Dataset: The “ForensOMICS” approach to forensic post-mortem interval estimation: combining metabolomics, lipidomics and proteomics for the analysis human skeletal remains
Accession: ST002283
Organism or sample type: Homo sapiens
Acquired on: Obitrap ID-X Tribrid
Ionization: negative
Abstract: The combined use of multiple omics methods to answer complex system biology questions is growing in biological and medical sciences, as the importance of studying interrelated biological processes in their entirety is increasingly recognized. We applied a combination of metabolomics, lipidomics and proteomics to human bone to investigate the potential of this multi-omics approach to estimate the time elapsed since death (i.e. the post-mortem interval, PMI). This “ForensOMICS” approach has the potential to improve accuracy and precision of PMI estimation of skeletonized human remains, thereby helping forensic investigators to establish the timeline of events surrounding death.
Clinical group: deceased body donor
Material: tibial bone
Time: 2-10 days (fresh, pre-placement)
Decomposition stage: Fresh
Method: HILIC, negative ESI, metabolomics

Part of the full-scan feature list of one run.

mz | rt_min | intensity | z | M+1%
431.192 | 3.44 | 6.1e4 | - | -
1147.875 | 3.44 | 5.0e4 | 1 | 73
912.604 | 3.44 | 4.7e4 | - | -
606.322 | 3.45 | 5.9e4 | - | -
572.379 | 3.45 | 4.6e4 | - | -
389.300 | 3.45 | 4.3e4 | - | -
744.488 | 3.46 | 2.0e5 | 1 | 38
780.568 | 3.46 | 8.5e4 | - | -
801.479 | 3.46 | 5.5e4 | - | -
496.289 | 3.46 | 4.6e4 | - | -
564.388 | 3.47 | 1.4e5 | 1 | 44
845.610 | 3.47 | 1.4e5 | - | -
681.492 | 3.47 | 1.2e5 | 1 | 49
593.365 | 3.47 | 1.1e5 | - | -
752.530 | 3.47 | 8.8e4 | - | -
541.336 | 3.47 | 5.5e4 | - | -
841.473 | 3.47 | 4.8e4 | 1 | 56
799.464 | 3.47 | 4.5e4 | - | -
1127.011 | 3.47 | 4.2e4 | - | -
779.564 | 3.49 | 1.4e5 | - | -
875.622 | 3.49 | 1.4e5 | 1 | 61
825.480 | 3.49 | 1.2e5 | 1 | 59
387.095 | 3.49 | 4.4e4 | - | -
746.166 | 3.50 | 4.9e4 | 1 | 66
397.273 | 3.50 | 4.3e4 | - | -
587.431 | 3.51 | 5.8e4 | 1 | 39
721.145 | 3.51 | 4.4e4 | 1 | 51
834.546 | 3.52 | 7.3e4 | 1 | 65
719.147 | 3.52 | 5.4e4 | - | -
597.435 | 3.52 | 6.5e4 | 1 | 34
720.147 | 3.52 | 4.7e4 | - | -
829.601 | 3.53 | 1.3e5 | 1 | 44
524.370 | 3.53 | 9.1e4 | - | -
453.368 | 3.53 | 7.4e4 | 1 | 35
843.593 | 3.53 | 4.4e4 | - | -
721.523 | 3.54 | 2.0e5 | 1 | 52
851.621 | 3.54 | 1.4e5 | 1 | 58
615.424 | 3.54 | 1.2e5 | 1 | 39
639.445 | 3.54 | 7.0e4 | - | -
655.351 | 3.54 | 5.6e4 | 1 | 43
763.462 | 3.56 | 1.3e5 | 1 | 60
471.258 | 3.56 | 4.4e4 | - | -
860.630 | 3.57 | 1.5e5 | - | -
495.220 | 3.57 | 1.5e5 | 1 | 35
855.616 | 3.57 | 1.1e5 | 1 | 57
466.243 | 3.57 | 9.7e4 | 1 | 37
818.551 | 3.58 | 1.5e5 | - | -
444.222 | 3.58 | 9.8e4 | 1 | 28
589.430 | 3.58 | 8.9e4 | - | -
571.434 | 3.59 | 6.7e4 | 1 | 43
819.556 | 3.61 | 8.7e4 | - | -
596.487 | 3.61 | 5.4e4 | - | -
775.570 | 3.62 | 2.5e5 | 1 | 53
747.539 | 3.62 | 1.9e5 | - | -
809.611 | 3.62 | 1.9e5 | 1 | 43
913.580 | 3.62 | 1.8e5 | 1 | 78
668.480 | 3.62 | 1.6e5 | - | -
877.637 | 3.62 | 9.8e4 | - | -
719.508 | 3.62 | 7.8e4 | - | -
701.518 | 3.62 | 4.9e4 | - | -
827.586 | 3.63 | 5.1e4 | 1 | 55
748.542 | 3.65 | 9.2e4 | - | -
606.420 | 3.65 | 5.4e4 | - | -
745.525 | 3.65 | 4.7e4 | - | -
853.637 | 3.66 | 1.3e5 | 1 | 50
773.554 | 3.66 | 1.0e5 | - | -
861.567 | 3.66 | 5.9e4 | - | -
615.446 | 3.67 | 1.2e5 | 1 | 45
887.584 | 3.67 | 4.8e4 | - | -
951.572 | 3.68 | 2.0e5 | 1 | 71
915.594 | 3.68 | 1.6e5 | 1 | 54
978.591 | 3.68 | 1.5e5 | 1 | 53
684.467 | 3.68 | 1.4e5 | - | -
816.537 | 3.68 | 1.2e5 | 1 | 48
657.448 | 3.68 | 1.1e5 | 1 | 57
632.436 | 3.68 | 5.9e4 | - | -
844.569 | 3.68 | 4.6e4 | - | -
523.362 | 3.71 | 4.6e4 | - | -
862.577 | 3.72 | 9.5e4 | 1 | 66
623.450 | 3.73 | 5.0e4 | - | -
577.445 | 3.74 | 2.0e5 | 1 | 40
879.653 | 3.74 | 1.5e5 | 1 | 58
781.453 | 3.74 | 5.7e4 | 1 | 52
802.589 | 3.76 | 4.7e4 | - | -
539.357 | 3.76 | 4.7e4 | - | -
818.551 | 3.78 | 1.4e5 | - | -
665.461 | 3.78 | 1.2e5 | 1 | 42
991.703 | 3.78 | 7.8e4 | - | -
847.627 | 3.79 | 2.1e5 | 1 | 50
1013.705 | 3.79 | 7.1e4 | 1 | 75
779.438 | 3.79 | 5.5e4 | 1 | 65
682.452 | 3.80 | 1.0e5 | - | -
1041.737 | 3.80 | 4.5e4 | - | -
1011.690 | 3.80 | 4.5e4 | 1 | 82
729.500 | 3.80 | 4.2e4 | - | -
999.731 | 3.81 | 2.2e5 | 1 | 67
451.341 | 3.81 | 2.1e5 | 1 | 29
710.484 | 3.81 | 1.2e5 | - | -
727.534 | 3.81 | 9.8e4 | 1 | 48
801.585 | 3.81 | 9.1e4 | - | -
807.469 | 3.81 | 6.1e4 | 1 | 47
947.679 | 3.81 | 6.0e4 | 1 | 53
599.449 | 3.81 | 5.3e4 | - | -
965.686 | 3.81 | 5.3e4 | - | -
825.643 | 3.81 | 4.7e4 | 1 | 45
992.708 | 3.81 | 4.3e4 | - | -
1025.746 | 3.82 | 2.3e5 | - | -
737.554 | 3.82 | 1.5e5 | 1 | 44
459.325 | 3.82 | 1.3e5 | 1 | 37
753.549 | 3.82 | 8.1e4 | - | -
1015.718 | 3.82 | 7.7e4 | 1 | 80
454.388 | 3.85 | 5.3e4 | - | -
423.325 | 3.85 | 4.4e4 | 1 | 37
521.325 | 3.85 | 4.2e4 | - | -
1026.750 | 3.86 | 1.3e5 | 1 | 40
997.714 | 3.86 | 9.1e4 | 1 | 61
1023.730 | 3.86 | 9.0e4 | 1 | 68
710.526 | 3.86 | 4.3e4 | - | -
823.625 | 3.87 | 1.4e5 | 1 | 49
686.484 | 3.87 | 1.1e5 | - | -
805.454 | 3.87 | 6.5e4 | - | -
1039.724 | 3.87 | 5.6e4 | 1 | 84
1042.739 | 3.87 | 5.0e4 | 1 | 61
1029.698 | 3.87 | 4.6e4 | 1 | 91
783.469 | 3.87 | 4.3e4 | - | -
691.477 | 3.88 | 1.2e5 | 1 | 54
841.601 | 3.88 | 1.0e5 | 1 | 66
820.565 | 3.88 | 6.5e4 | - | -
681.449 | 3.88 | 5.4e4 | - | -
708.467 | 3.89 | 1.2e5 | 1 | 25
867.616 | 3.89 | 1.0e5 | 1 | 55
858.599 | 3.89 | 5.8e4 | - | -
754.552 | 3.89 | 4.7e4 | - | -
987.683 | 3.89 | 4.7e4 | - | -
709.524 | 3.90 | 8.3e4 | - | -
774.558 | 3.90 | 5.3e4 | - | -
383.351 | 3.90 | 5.3e4 | - | -
835.626 | 3.91 | 2.3e5 | - | -
469.259 | 3.91 | 2.2e5 | 1 | 31
452.268 | 3.91 | 1.6e5 | 1 | 34
566.246 | 3.91 | 1.1e5 | 1 | 47
883.610 | 3.91 | 6.2e4 | - | -
973.694 | 3.91 | 4.5e4 | - | -
759.539 | 3.91 | 4.3e4 | 1 | 44
442.240 | 3.92 | 1.1e5 | 1 | 29
573.414 | 3.92 | 8.8e4 | 1 | 39
836.630 | 3.94 | 1.4e5 | 1 | 26
849.641 | 3.94 | 1.2e5 | - | -
571.434 | 3.94 | 1.1e5 | 1 | 32
839.584 | 3.94 | 5.1e4 | 1 | 74
850.646 | 3.96 | 6.6e4 | - | -
817.541 | 3.96 | 5.6e4 | - | -
809.485 | 3.96 | 5.5e4 | 1 | 56
856.578 | 3.96 | 4.2e4 | - | -
884.611 | 3.98 | 4.6e4 | - | -
735.539 | 3.99 | 1.3e5 | - | -
816.537 | 3.99 | 9.3e4 | - | -
861.642 | 4.00 | 1.7e5 | 1 | 61
797.610 | 4.00 | 6.5e4 | - | -
767.565 | 4.02 | 1.6e5 | - | -
423.310 | 4.03 | 1.8e5 | 1 | 29
671.507 | 4.03 | 9.3e4 | 1 | 43
736.542 | 4.03 | 6.8e4 | - | -
1167.696 | 4.03 | 6.6e4 | 1 | 54
865.600 | 4.03 | 5.9e4 | - | -
697.523 | 4.06 | 1.5e5 | - | -
495.302 | 4.06 | 1.3e5 | 1 | 42
522.321 | 4.06 | 6.5e4 | 1 | 37
949.694 | 4.06 | 6.2e4 | - | -
542.513 | 4.09 | 1.1e5 | 1 | 33
768.568 | 4.09 | 7.3e4 | - | -
698.527 | 4.09 | 6.9e4 | - | -
794.506 | 4.09 | 6.0e4 | 1 | 53
700.462 | 4.11 | 6.5e4 | - | -
979.704 | 4.12 | 8.9e4 | 1 | 63
823.464 | 4.12 | 5.4e4 | 1 | 50
709.487 | 4.13 | 1.1e5 | - | -
726.477 | 4.13 | 9.4e4 | 1 | 40
412.121 | 4.13 | 7.2e4 | - | -
975.710 | 4.13 | 4.4e4 | - | -
901.658 | 4.13 | 4.2e4 | - | -
753.577 | 4.15 | 7.4e4 | - | -
750.558 | 4.16 | 1.6e5 | - | -
715.534 | 4.16 | 1.6e5 | 1 | 41
724.542 | 4.19 | 7.1e4 | - | -
691.501 | 4.20 | 1.2e5 | 1 | 40
820.566 | 4.20 | 9.1e4 | 1 | 66
643.568 | 4.20 | 4.5e4 | 1 | 38
797.611 | 4.21 | 6.5e4 | - | -
820.184 | 4.22 | 7.9e4 | 1 | 79
793.165 | 4.22 | 6.5e4 | 1 | 76
495.367 | 4.22 | 5.6e4 | 1 | 38
641.461 | 4.24 | 1.2e5 | 1 | 61
789.585 | 4.24 | 1.1e5 | 1 | 61
819.556 | 4.24 | 6.4e4 | - | -
752.573 | 4.25 | 2.6e5 | - | -
507.386 | 4.25 | 2.4e5 | 1 | 42
625.466 | 4.25 | 1.8e5 | 1 | 39
411.219 | 4.25 | 5.5e4 | - | -
615.439 | 4.26 | 6.2e4 | 1 | 41
